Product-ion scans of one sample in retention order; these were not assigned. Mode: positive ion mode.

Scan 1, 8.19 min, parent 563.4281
341.3135:100 560.7621:56 131.0730:55 561.2625:49 560.2599:42 149.0847:40 109.1030:23 342.3153:21 99.0832:20 545.4147:18 117.0942:17 129.0579:15 471.3761:15 87.0476:14 108.0882:14 97.1022:14 157.1247:12 415.3475:12 561.7581:11 560.4241:11 187.1004:10 205.1113:10 95.0877:9 75.0473:9 175.1366:9 561.4006:9 397.3442:8 561.3516:8 149.0639:7 261.1524:7 123.1223:7 137.1348:7 113.0625:6 339.3013:6 249.2535:6 89.0606:6

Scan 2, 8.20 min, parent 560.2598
557.4171:100 560.2606:57 341.3100:49 558.4180:38 131.0739:38 557.3555:35 355.0769:26 285.0146:23 558.3600:22 149.0843:15 87.0465:13 129.0563:12 205.1104:11 95.0878:11 117.0935:9 545.4200:8 557.7501:8 108.0882:7 415.3523:7 557.2542:7 99.0826:7 109.1027:7 111.1188:6 113.0613:6 261.1482:6 75.0466:6 397.3426:6 287.0117:5 356.0731:5 357.0764:5 337.1092:5 83.0888:5 381.3522:5

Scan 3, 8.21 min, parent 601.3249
601.3248:100 315.1035:36 259.0398:16 545.2609:15 527.2493:15 179.0721:12 499.2541:11 471.1859:9 316.1071:5 528.2530:5 501.2692:4 443.1907:4 546.2637:4 599.4566:3 177.0327:3 500.2543:3 472.1901:2 427.1942:2 260.0437:2 445.2042:2 547.2667:1 213.0330:1 371.1322:1 489.1957:1 180.0764:1 397.1082:1 415.1236:1 197.0822:1 241.0306:1 369.1111:1 502.2719:1 159.0208:1 233.0939:1 215.0480:1 253.1480:1 529.2533:1

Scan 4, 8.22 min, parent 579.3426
263.0009:100 180.9939:43 235.0053:33 244.9896:19 319.0645:15 237.0568:9 199.0047:9 219.0104:9 264.0044:8 162.9828:8 152.9979:7 449.2033:7 216.9940:6 375.1275:6 393.1389:5 291.0688:4 293.1223:4 281.0114:3 275.0736:3 191.0138:3 337.0737:3 236.0102:2 145.0075:2 347.1335:2 320.0677:2 265.0055:2

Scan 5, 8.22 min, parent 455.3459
455.3439:100 340.2849:29 199.0301:22 453.3409:12 325.2581:11 341.2885:10 389.3480:10 135.1202:8 437.3494:7 217.0361:7 127.0420:6 153.0223:6 149.0649:5 435.3553:5 417.3247:4 133.1047:4 163.1492:4 337.3107:4

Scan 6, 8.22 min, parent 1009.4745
1009.4756:100 357.0762:12 356.0779:11 355.0774:10 601.3232:3 1006.5262:3 133.0901:3 358.0773:3 1005.5200:2 89.0622:2 1007.5179:2 177.1164:2 359.0721:1 147.0516:1 285.0166:1 373.0919:1 602.3263:1 286.0195:1 134.0945:1 131.0733:1 178.1210:1 375.0867:1

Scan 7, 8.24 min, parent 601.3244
601.3248:100 315.1037:40 545.2608:16 527.2499:15 259.0397:15 179.0718:13 499.2544:11 471.1863:9 316.1074:6 546.2643:5 528.2531:4 501.2680:4 443.1903:4 177.0324:3 500.2579:3 472.1898:2 445.2060:2 427.1928:2 369.1177:2 502.2694:1 599.4247:1 489.1957:1 415.1246:1 397.1111:1 599.4609:1 260.0413:1 159.0211:1 547.2687:1 371.1299:1 215.0493:1 287.1093:1 241.0290:1 425.1819:1 213.0336:1 180.0760:1 529.2570:1

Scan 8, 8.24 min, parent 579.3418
263.0009:100 180.9933:44 235.0049:30 244.9899:20 319.0645:14 237.0571:10 264.0041:9 219.0105:9 199.0046:8 216.9951:7 449.2026:7 162.9826:7 152.9981:6 375.1293:6 393.1403:6 281.0116:4 291.0692:4 337.0738:3 293.1214:3 191.0151:3 275.0739:3 236.0082:2 450.2076:2

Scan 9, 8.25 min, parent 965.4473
965.4475:100 357.0760:12 356.0770:11 355.0768:9 133.0889:4 358.0750:3 962.4914:2 961.4888:2 89.0621:2 511.3694:1 147.0502:1 963.4894:1 177.1147:1 359.0749:1 285.0158:1 374.0865:1 375.0887:1 221.1443:1 287.0146:1 286.0137:1 373.0900:1

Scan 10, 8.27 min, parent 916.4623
355.0773:100 601.3244:97 356.0778:38 602.3273:27 357.0746:21 133.0886:15 916.4636:12 147.0507:8 177.1159:7 373.0880:6 89.0618:6 603.3314:6 358.0764:6 285.0146:5 545.2615:3 191.0776:3 527.2472:3 585.3403:2 299.0687:2 397.1230:2 899.4405:2 315.1030:2

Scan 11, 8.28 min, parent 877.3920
877.3918:100 357.0753:10 356.0785:9 355.0775:6 358.0757:3 133.0890:2 874.4363:1 147.0497:1 359.0700:1 177.1165:1 285.0148:1 875.4407:1 89.0619:1 375.0860:1 191.0777:1

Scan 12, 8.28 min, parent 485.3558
485.3552:100 339.2941:9 341.3130:7 131.0707:5 138.0939:4 433.3160:3 405.3246:3 469.3553:3 423.3378:3 95.0861:3 407.3505:3 81.0689:3 109.1049:3 483.3585:3 483.3038:2 125.1011:2 121.1059:2 482.2844:2 137.1337:2

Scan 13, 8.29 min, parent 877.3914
877.3916:100 357.0760:11 356.0784:8 355.0771:6 358.0760:4 133.0893:2 147.0507:1 874.4332:1 89.0620:1 359.0744:1 375.0856:1 177.1157:1 285.0145:1 287.0125:1 875.4366:1 286.0151:1 373.0855:1 148.0523:1

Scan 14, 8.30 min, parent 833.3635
833.3640:100 357.0755:10 356.0784:7 355.0773:4 358.0760:3 147.0505:1 133.0889:1 359.0738:1 830.4097:1 285.0155:1 89.0614:1 287.0138:1 286.0163:1

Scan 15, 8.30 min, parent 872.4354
355.0771:100 356.0779:33 357.0755:19 133.0885:12 872.4357:9 147.0507:9 285.0166:6 373.0877:5 177.1159:5 358.0760:4 89.0619:4 191.0774:3 145.0703:3 374.0876:3 541.3151:2

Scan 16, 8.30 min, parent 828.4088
355.0771:100 356.0779:37 357.0754:21 147.0503:11 133.0891:9 285.0159:8 828.4083:7 373.0876:6 358.0763:5 177.1160:4 89.0621:4 191.0780:4 145.0712:3 497.2878:3 374.0885:3 299.0680:2 195.0546:2 235.1046:2 397.1265:2

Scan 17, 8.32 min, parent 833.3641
833.3643:100 357.0752:11 356.0779:8 355.0773:5 358.0750:3 147.0504:2 133.0894:1 285.0160:1 359.0722:1 287.0130:1 286.0164:1 830.4061:1 89.0622:1 177.1148:1 375.0841:1

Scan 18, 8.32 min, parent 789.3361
789.3367:100 357.0753:9 356.0781:5 355.0775:3 358.0759:3 147.0502:1 359.0735:1 286.0160:1 133.0883:1 285.0152:1 287.0146:1 375.0853:1 786.3817:1

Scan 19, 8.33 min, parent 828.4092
355.0772:100 356.0779:34 357.0753:21 147.0507:11 133.0888:10 285.0152:9 373.0858:5 828.4069:5 358.0745:5 191.0771:4 145.0714:4 177.1163:4 89.0620:4 195.0542:2 299.0678:2 189.0981:2 375.0851:2

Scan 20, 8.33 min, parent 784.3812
355.0772:100 356.0781:34 357.0757:20 147.0506:14 285.0155:9 133.0888:7 373.0885:5 191.0781:5 358.0760:4 145.0712:4 784.3812:4 89.0618:3 453.2601:3 299.0677:3 189.0977:3 195.0549:3 286.0153:2 177.1167:2 397.1229:2

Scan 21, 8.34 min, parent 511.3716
511.3713:100 509.3585:19 227.0949:1 509.5958:1

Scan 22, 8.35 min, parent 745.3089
745.3096:100 357.0754:8 356.0775:3 358.0764:2 355.0781:2 147.0499:2 359.0740:1 287.0129:1 285.0158:1

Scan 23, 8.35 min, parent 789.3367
789.3364:100 357.0752:9 356.0786:5 355.0776:3 358.0757:3 147.0508:2 133.0881:1 287.0133:1 359.0715:1 286.0164:1 285.0157:1 375.0850:1 184.0770:1

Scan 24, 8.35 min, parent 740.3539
355.0772:100 356.0779:36 357.0752:21 147.0502:18 285.0155:12 373.0879:6 133.0888:5 145.0713:5 191.0776:4 195.0542:4 358.0762:4 189.0982:4 409.2344:3 299.0675:3 286.0161:3 89.0622:3 374.0894:2 221.0698:2 399.1054:2 177.1163:2 303.0260:2

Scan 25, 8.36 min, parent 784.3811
355.0775:100 356.0776:36 357.0752:22 147.0501:18 285.0159:10 133.0885:8 373.0885:6 191.0780:5 358.0753:4 89.0623:4 145.0706:4 784.3837:4 195.0539:4 177.1156:3 189.0975:3 453.2593:3 286.0168:3 299.0673:2 374.0899:2 397.1253:2

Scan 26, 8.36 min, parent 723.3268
355.0770:100 356.0781:36 147.0499:25 285.0156:22 357.0750:17 195.0551:9 145.0706:8 299.0681:6 191.0779:6 286.0182:6 373.0901:5 189.0980:4 225.0486:4 89.0625:3 358.0753:3 287.0112:3 133.0882:3 177.0433:3 300.0685:3 267.0044:3 303.0264:3 148.0526:2 221.0717:2 73.0494:2 91.0592:2 399.1031:2

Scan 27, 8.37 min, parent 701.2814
701.2816:100 357.0754:4 356.0774:1 358.0761:1 147.0506:1 355.0770:1 287.0125:1

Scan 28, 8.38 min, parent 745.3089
745.3086:100 357.0754:9 356.0785:4 358.0771:2 355.0756:2 147.0495:2 287.0144:1 285.0143:1 359.0711:1 375.0822:1

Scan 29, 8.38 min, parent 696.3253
355.0768:100 356.0774:33 357.0750:19 147.0500:17 285.0155:15 145.0711:9 373.0878:6 189.0983:5 195.0541:5 299.0661:4 286.0145:4 358.0738:4 365.2070:3 191.0760:3 133.0883:3 73.0492:2 163.0823:2 225.0486:2 267.0031:2 399.1039:2 193.0750:2 91.0594:2 89.0619:2 287.0122:2

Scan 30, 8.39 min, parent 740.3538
355.0767:100 356.0771:36 357.0750:20 147.0503:18 285.0153:14 373.0871:6 133.0887:6 145.0699:6 195.0552:5 358.0745:4 191.0769:4 286.0153:4 189.0968:4 409.2319:3 299.0679:3 119.0552:3 374.0866:3 89.0624:3 399.1049:2 221.0693:2 91.0602:2

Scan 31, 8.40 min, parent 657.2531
657.2531:100 357.0744:3 358.0748:1 356.0786:1 287.0125:1 355.0770:1 145.0718:1

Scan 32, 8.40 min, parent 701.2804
701.2806:100 357.0742:5 356.0782:2 358.0734:2 147.0506:1 355.0787:1 699.4800:1

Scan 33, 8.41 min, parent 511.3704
511.3705:100 509.3542:8

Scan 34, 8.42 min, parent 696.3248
355.0767:100 356.0771:37 357.0757:20 147.0502:16 285.0150:15 145.0710:8 195.0531:6 299.0691:5 373.0870:5 189.0984:5 358.0751:4 191.0761:4 73.0483:4 286.0186:3 133.0882:3 267.0029:3 399.1080:2 287.0130:2 365.2053:2 148.0499:2 694.4535:2 233.1282:2 193.0734:2 374.0877:2 91.0595:2 89.0618:2 165.0618:2

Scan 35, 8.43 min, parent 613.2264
613.2259:100 357.0746:2 611.4192:1 358.0750:1 287.0143:1 356.0767:1

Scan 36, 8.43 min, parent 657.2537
657.2534:100 357.0746:3 358.0772:1 356.0798:1 355.0775:1 287.0142:1 655.4440:1 285.0118:1

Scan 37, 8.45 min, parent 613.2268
613.2264:100 611.4195:8 357.0777:2 459.2842:1 610.3635:1 356.0763:1 358.0754:1 427.3667:1 317.1803:1 133.0865:1

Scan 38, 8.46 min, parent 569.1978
569.1993:100 567.3967:4 357.0810:3 511.3690:2 133.0907:2 545.3803:1 566.4026:1 177.1173:1 145.0688:1 549.3110:1 89.0631:1 287.0130:1

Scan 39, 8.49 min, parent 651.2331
337.1109:100 309.2852:29 338.1153:18 310.2894:5 355.0784:3 339.1178:2

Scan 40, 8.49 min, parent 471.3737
471.3749:100 469.3602:20 121.1027:5 425.3519:4 95.0871:4 131.0706:4 147.1208:3 213.1716:3 453.3489:3 269.2303:3 469.2471:3 423.3338:2 191.1850:2 129.0573:2

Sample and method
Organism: Homo sapiens
Instrument: maXis
Preparation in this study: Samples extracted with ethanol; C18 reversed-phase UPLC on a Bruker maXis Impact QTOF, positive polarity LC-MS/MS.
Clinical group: healthy late preterm infant
Material: feces
Method: C18 RP-UPLC maXis Impact positive mode
